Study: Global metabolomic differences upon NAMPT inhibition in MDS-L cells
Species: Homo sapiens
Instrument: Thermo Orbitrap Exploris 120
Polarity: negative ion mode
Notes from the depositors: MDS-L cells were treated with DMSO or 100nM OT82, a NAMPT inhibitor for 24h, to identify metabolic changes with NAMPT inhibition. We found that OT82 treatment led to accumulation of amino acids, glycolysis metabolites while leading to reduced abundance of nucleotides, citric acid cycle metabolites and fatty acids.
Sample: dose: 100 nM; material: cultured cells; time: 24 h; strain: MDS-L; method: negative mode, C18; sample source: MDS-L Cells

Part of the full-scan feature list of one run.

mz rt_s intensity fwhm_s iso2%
92.928 114 2.1e5 12 -
313.129 114 2.0e5 7 -
534.985 114 1.8e5 1 -
295.119 114 1.5e5 3 -
419.192 114 6.4e4 8 -
442.993 114 6.2e4 1 -
211.036 114 5.0e4 1 -
84.991 114 4.8e4 2 -
373.223 114 4.6e4 7 -
210.931 114 3.7e4 4 -
135.045 114 2.2e5 3 -
359.171 114 2.1e5 6 -
435.202 114 1.6e5 1 -
387.166 114 1.6e5 8 -
253.108 114 1.3e5 7 -
417.177 114 8.3e4 8 -
291.007 114 6.9e4 12 -
385.150 114 6.8e4 9 -
395.192 114 5.8e4 2 -
187.061 114 4.9e4 2 -
441.214 114 4.7e4 2 -
194.989 114 4.5e4 8 -
489.234 114 4.5e4 2 -
270.208 114 4.5e4 1 -
379.197 114 4.3e4 4 -
501.234 114 4.1e4 3 -
249.150 114 3.9e5 2 -
315.145 114 3.0e5 6 -
373.187 114 2.2e5 6 -
301.129 114 2.0e5 9 -
309.153 114 1.8e5 2 -
345.050 114 1.7e5 9 -
155.071 114 1.6e5 9 -
253.093 114 1.4e5 10 -
166.994 114 1.3e5 28 -
341.161 114 1.1e5 10 -
209.004 114 8.5e4 15 -
263.165 114 8.4e4 2 -
363.202 114 8.1e4 5 -
433.244 114 6.9e4 4 -
355.195 114 5.9e4 4 -
341.124 114 5.8e4 5 -
139.077 114 4.2e4 1 -
123.902 114 3.8e5 4 -
132.868 114 3.3e5 3 -
371.171 114 1.4e5 10 -
401.302 114 1.2e5 4 -
505.233 114 1.0e5 1 -
277.184 114 9.7e4 2 -
311.150 114 9.6e4 5 -
537.238 114 8.0e4 1 -
375.239 114 7.2e4 3 -
307.159 114 6.7e4 2 -
407.148 114 6.3e4 7 -
209.118 114 5.4e4 2 -
397.187 114 5.4e4 5 -
363.122 114 4.8e4 2 -
351.121 114 4.7e4 2 -
211.046 114 4.6e4 2 -
118.016 114 4.5e4 1 -
383.208 114 4.2e4 2 -
347.207 114 3.7e4 4 -
182.989 115 3.7e5 4 -
225.062 115 3.6e5 2 -
333.135 115 1.8e5 1 -
347.151 115 1.5e5 1 -
166.040 115 1.4e5 2 -
431.192 115 1.4e5 4 -
277.144 115 1.2e5 1 -
236.105 115 1.1e5 2 -
355.112 115 1.0e5 1 -
149.010 115 8.1e4 2 -
355.140 115 7.4e4 8 -
266.148 115 7.2e4 1 -
134.035 115 5.0e4 25 -
167.836 115 4.4e4 1 -
503.108 115 4.0e4 3 -
359.065 115 3.5e5 8 -
371.207 115 1.3e5 3 -
136.863 115 1.2e5 3 -
345.192 115 1.2e5 7 -
369.155 115 6.7e4 14 -
223.046 115 5.7e4 2 -
419.229 115 5.4e4 13 -
281.103 115 5.3e4 8 -
316.148 115 5.2e4 3 -
415.161 115 5.0e4 5 -
146.966 115 2.0e5 18 -
237.062 115 1.8e5 2 -
313.114 115 1.6e5 8 -
347.171 115 1.2e5 10 -
299.186 115 1.0e5 3 -
295.086 115 1.0e5 11 -
399.166 115 9.5e4 10 -
104.954 115 8.3e4 12 -
385.223 115 6.9e4 2 -
349.142 115 5.4e4 4 -
429.249 115 5.0e4 3 -
271.191 115 2.5e5 2 -
373.150 115 1.5e5 7 -
94.925 115 1.4e5 13 -
223.028 115 1.3e5 3 -
361.187 115 1.2e5 7 -
429.213 115 9.3e4 12 -
177.041 115 7.6e4 3 -
305.033 115 6.6e4 7 -
121.944 115 6.5e4 10 -
283.104 116 2.6e5 10 -
156.991 116 1.7e5 23 -
327.145 116 1.4e5 7 -
335.021 116 1.1e5 5 -
321.174 116 8.1e4 1 -
143.021 116 6.2e4 18 -
305.023 116 5.0e4 14 -
167.836 116 1.1e5 2 -
144.046 116 9.4e4 4 -
471.224 116 6.4e4 8 -
447.143 116 4.9e4 2 -
361.062 116 4.4e4 6 -
374.190 116 3.7e4 4 -
379.156 116 3.8e5 2 -
369.127 116 3.1e5 2 36
323.169 116 1.8e5 2 -
163.840 116 1.5e5 3 -
169.087 116 1.4e5 5 -
273.075 116 1.4e5 7 -
165.837 116 1.3e5 3 -
208.109 116 9.2e4 12 -
461.159 116 8.4e4 3 -
269.176 116 7.7e4 8 -
396.146 116 7.6e4 2 -
528.310 116 6.3e4 4 -
177.056 116 5.9e4 3 -
165.092 116 5.8e4 3 -
323.150 116 5.6e4 5 -
389.273 116 5.4e4 2 -
209.103 116 5.2e4 2 -
339.236 116 3.9e4 2 -
138.020 117 2.4e5 2 -
287.186 117 8.5e4 12 -
359.207 117 7.8e4 9 -
641.091 117 7.2e4 22 -
168.030 117 3.5e5 2 -
227.165 117 2.6e5 4 -
136.863 117 1.3e5 1 -
223.125 117 9.8e4 11 -
480.309 117 7.7e4 9 -
384.174 117 4.9e4 2 -
117.020 117 4.4e4 3 -
87.045 117 8.9e4 5 -
128.005 117 6.7e4 15 -
277.181 117 6.2e4 2 -
239.129 117 5.5e4 4 -
185.044 117 3.7e4 2 -
305.215 117 2.8e5 2 -
339.145 117 2.2e5 3 -
229.181 117 2.0e5 3 -
223.020 117 1.4e5 15 -
155.108 117 1.4e5 3 -
337.184 117 1.2e5 2 -
229.145 117 1.1e5 4 -
201.066 117 6.8e4 1 -
337.018 117 6.1e4 4 -
191.108 117 5.4e4 2 -
135.044 117 4.6e4 4 -
407.187 118 3.1e5 3 -
473.403 118 1.5e5 2 -
167.837 118 1.3e5 2 -
169.834 118 1.2e5 8 -
385.187 118 1.1e5 10 -
385.140 118 1.0e5 2 -
301.202 118 8.1e4 2 -
183.013 118 6.8e4 4 -
275.072 118 6.3e4 5 -
171.832 118 4.8e4 2 -
451.130 118 4.2e4 2 -
449.195 118 3.9e4 1 -
393.172 118 3.7e5 4 -
383.143 118 2.3e5 2 -
413.182 118 8.6e4 10 -
427.197 118 7.1e4 9 -
253.075 118 6.9e4 1 -
291.160 118 6.8e4 3 -
410.162 118 6.6e4 1 -
443.228 118 6.2e4 7 -
475.175 118 5.8e4 4 -
208.105 118 5.4e4 7 -
167.071 118 5.3e4 2 -
255.087 118 5.1e4 2 -
239.095 118 4.4e4 5 -
475.255 118 4.3e4 3 -
201.113 118 4.0e4 2 -
441.253 118 3.6e5 1 -
142.020 118 2.9e5 30 -
323.190 118 1.9e5 1 -
478.294 118 1.7e5 3 -
281.140 118 8.8e4 4 -
580.362 118 7.8e4 6 -
602.346 118 6.0e4 1 -
499.126 118 4.9e4 5 -
136.863 118 1.7e5 2 -
485.279 118 1.7e5 1 -
355.176 118 8.7e4 13 -
391.197 118 5.7e4 3 -
201.906 118 5.6e4 4 -
205.087 118 4.6e4 5 -
415.234 119 8.9e4 11 -
311.150 119 8.3e4 2 -
529.305 119 8.3e4 2 -
238.098 119 8.0e4 11 -
122.025 119 7.9e4 2 -
459.224 119 7.4e4 12 -
573.329 119 6.0e4 2 -
405.213 119 5.3e4 10 -
521.118 119 3.6e4 2 -
157.123 119 3.6e5 1 -
150.002 119 1.6e5 3 -
399.203 119 8.6e4 11 -
387.239 119 8.1e4 5 -
473.239 119 7.5e4 14 -
413.218 119 7.3e4 13 -
463.291 119 6.6e4 2 -
417.249 119 5.3e4 4 -
411.202 119 5.1e4 6 -
118.016 119 4.6e4 5 -
421.203 119 1.9e5 2 -
653.301 119 1.6e5 2 -
415.197 119 1.5e5 11 -
599.320 119 1.3e5 2 -
408.191 119 7.1e4 2 -
483.262 119 6.1e4 3 -
373.241 119 5.1e4 2 -
177.077 119 4.7e4 1 -
243.087 119 4.6e4 1 -
487.219 119 4.6e4 5 -
492.346 119 4.3e4 2 -
397.158 120 1.4e5 2 -
447.224 120 5.0e4 4 -
183.103 120 4.8e4 4 -
433.208 120 4.7e4 1 -
487.255 120 5.4e4 5 -
194.989 120 4.4e4 2 -
422.328 120 1.4e5 10 -
167.837 120 1.2e5 5 -
357.192 120 1.1e5 17 -
452.278 120 9.8e4 3 -
397.254 120 5.5e4 4 -
435.224 120 5.1e4 4 -
136.967 120 5.0e4 3 -
345.228 120 4.9e4 4 -
117.056 120 4.2e4 2 -
765.527 120 3.8e4 2 -
366.222 120 3.6e5 5 -
669.297 120 1.9e5 2 -
435.252 120 7.0e4 2 -
342.176 120 6.6e4 4 -
459.260 120 5.5e4 3 -
174.887 120 5.3e4 2 -
481.246 120 5.3e4 5 -
451.292 120 5.2e4 2 -
355.213 120 5.0e4 4 -
433.151 120 4.8e4 2 -
489.270 120 4.5e4 4 -
269.890 120 4.4e4 4 -
225.796 121 3.3e5 10 -
136.863 121 1.7e5 3 -
426.315 121 8.1e4 15 -
389.236 121 6.7e4 8 -
99.008 121 6.1e4 22 -
138.860 121 3.9e4 2 -
165.056 121 2.8e5 2 -
463.265 121 1.3e5 5 -
152.035 121 1.3e5 3 -
497.129 121 9.6e4 11 -
403.234 121 7.1e4 14 -
203.869 121 6.0e4 4 -
321.211 121 3.9e5 2 -
212.835 121 3.3e5 8 -
425.258 121 2.5e5 2 -
353.215 121 1.6e5 3 -
216.830 121 1.3e5 9 -
227.794 121 1.0e5 6 -
251.060 121 1.0e5 2 -
524.299 121 6.1e4 1 -
371.084 121 5.7e4 4 -
213.077 121 5.0e4 2 -
135.044 121 4.4e4 3 -
180.957 121 1.5e5 12 -
175.076 121 9.5e4 4 -
305.082 121 9.2e4 1 -
329.197 121 7.8e4 4 -
470.287 121 6.6e4 3 -
339.181 121 5.4e4 4 -
205.867 121 5.2e4 5 -
163.076 122 3.9e5 3 -
214.833 122 3.0e5 9 -
483.261 122 6.7e4 4 -
461.249 122 5.5e4 2 -
86.025 122 5.3e4 1 -
802.560 122 4.4e4 8 -
528.310 122 4.2e4 2 -
451.362 122 3.1e5 11 -
762.528 122 1.1e5 9 -
833.518 122 8.8e4 8 -
513.310 122 8.8e4 1 -
169.123 122 8.3e4 6 -
191.071 122 7.3e4 4 -
464.375 122 5.8e4 6 -
243.087 122 5.4e4 2 -
794.583 122 5.4e4 3 -
333.156 122 4.1e4 3 -
404.156 122 3.7e4 2 -
485.239 122 3.5e4 2 -
125.899 122 2.6e5 14 -
329.233 122 1.9e5 2 -
103.957 122 1.6e5 12 -
778.560 122 1.2e5 12 -
463.766 122 8.9e4 5 -
128.035 122 6.8e4 16 -
776.545 122 6.8e4 8 -
571.312 122 4.2e4 1 -
195.103 122 3.7e4 2 -
208.062 122 2.7e5 2 -
229.181 122 2.0e5 2 -
236.879 122 1.2e5 7 -
177.056 122 9.7e4 3 -
319.231 122 7.5e4 1 -
734.553 122 5.1e4 5 -
111.045 122 4.9e4 3 -
213.113 122 4.0e4 1 -
436.343 123 3.6e5 12 -
305.176 123 2.8e5 2 -
149.945 123 2.1e5 12 -
482.255 123 1.7e5 7 -
239.126 123 1.5e5 2 -
487.419 123 1.5e5 4 -
297.047 123 1.2e5 2 -
445.138 123 1.1e5 10 -
403.270 123 8.1e4 2 -
463.328 123 7.5e4 3 -
412.299 123 5.8e4 9 -
129.976 123 5.5e4 5 -
361.187 123 5.3e4 4 -
399.239 123 4.1e4 1 -
168.989 123 3.9e4 2 -
293.175 123 2.7e5 2 -
134.866 123 2.5e5 12 -
838.561 123 1.9e5 12 -
249.841 123 7.4e4 9 -
146.035 123 6.8e4 11 -
573.365 123 5.7e4 1 -
269.889 123 5.5e4 4 -
129.092 123 4.7e4 2 -
478.294 123 2.2e5 3 -
790.561 123 2.1e5 10 -
238.877 123 1.2e5 8 -
156.912 123 1.1e5 11 -
211.127 123 1.0e5 9 -
457.245 123 8.3e4 11 -
182.955 123 7.8e4 12 -
158.871 123 5.9e4 9 -
219.103 123 4.9e4 4 -
136.863 124 2.1e5 1 -
215.051 124 2.0e5 3 -
127.897 124 1.5e5 16 -
375.257 124 9.6e4 6 -
287.223 124 8.9e4 5 -
826.560 124 8.3e4 14 -
385.223 124 6.2e4 6 -
468.233 124 4.4e4 3 -
247.843 124 1.5e5 9 -
347.094 124 1.3e5 11 -
122.025 124 8.6e4 5 -
871.691 124 7.6e4 7 -
814.559 124 6.5e4 6 -
183.103 124 6.2e4 3 -
761.517 124 2.7e5 10 -
245.845 124 1.7e5 9 -
837.548 124 1.6e5 12 -
325.166 124 8.7e4 7 -
759.566 124 6.5e4 8 -
173.082 124 6.5e4 7 -
271.192 124 6.1e4 4 -
187.061 124 5.4e4 2 -
179.071 124 4.4e4 1 -
166.051 124 1.7e5 3 -
403.252 124 1.3e5 14 -
868.607 124 1.0e5 15 -
899.506 124 6.2e4 2 -
174.887 124 5.6e4 3 -
580.362 124 4.8e4 6 -
136.863 125 1.8e5 2 -
189.092 125 1.6e5 4 -
105.955 125 8.4e4 14 -
337.238 125 8.2e4 2 -
205.087 125 7.4e4 3 -
165.092 125 6.5e4 3 -
269.176 125 5.6e4 5 -
487.197 125 5.6e4 1 -
819.595 125 3.4e5 13 -
